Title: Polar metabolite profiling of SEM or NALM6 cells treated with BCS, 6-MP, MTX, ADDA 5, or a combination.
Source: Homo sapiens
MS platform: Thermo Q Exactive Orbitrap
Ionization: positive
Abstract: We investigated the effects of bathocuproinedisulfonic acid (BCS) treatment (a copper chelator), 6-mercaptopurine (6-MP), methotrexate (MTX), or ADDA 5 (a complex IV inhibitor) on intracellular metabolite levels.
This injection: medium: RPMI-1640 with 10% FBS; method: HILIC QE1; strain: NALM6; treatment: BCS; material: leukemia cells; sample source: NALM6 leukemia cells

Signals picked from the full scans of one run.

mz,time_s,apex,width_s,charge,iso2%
432.125,438,1.9e5,18,-,-
285.108,438,1.7e5,18,-,-
202.180,438,1.5e5,34,-,-
136.021,438,1.5e5,43,-,-
378.150,438,1.2e5,10,-,-
312.092,438,1.2e5,13,-,-
186.039,438,1.1e5,21,-,-
403.117,438,1.1e5,10,-,-
411.120,440,7.7e5,11,-,-
155.092,440,2.8e5,43,-,-
456.070,440,2.4e5,19,-,-
167.092,440,1.7e5,31,-,-
461.358,440,1.6e5,8,-,-
247.087,440,1.5e5,10,-,-
178.122,440,1.4e5,11,-,-
102.091,440,1.1e5,29,-,-
112.050,441,4.4e5,13,-,-
111.066,441,4.3e5,18,-,-
179.092,443,3.7e5,11,-,-
85.039,445,6.1e5,24,-,-
123.079,445,6.1e5,6,-,-
124.123,445,3.9e5,16,-,-
72.068,445,2.8e5,14,-,-
124.097,445,2.7e5,10,-,-
133.062,445,2.2e5,14,-,-
82.052,445,1.7e5,13,-,-
281.095,445,1.6e5,24,-,-
258.132,446,5.3e5,23,-,-
166.108,446,2.1e5,31,-,-
258.128,448,9.0e5,23,-,-
132.083,448,6.0e5,18,-,-
132.035,448,3.9e5,13,-,-
124.050,448,3.7e5,23,-,-
132.085,448,3.5e5,16,-,-
132.060,448,2.6e5,13,-,-
253.118,448,2.0e5,29,-,-
124.125,448,2.0e5,10,-,-
197.055,453,6.0e5,16,-,-
393.049,453,5.4e5,10,-,-
143.045,453,5.3e5,16,-,-
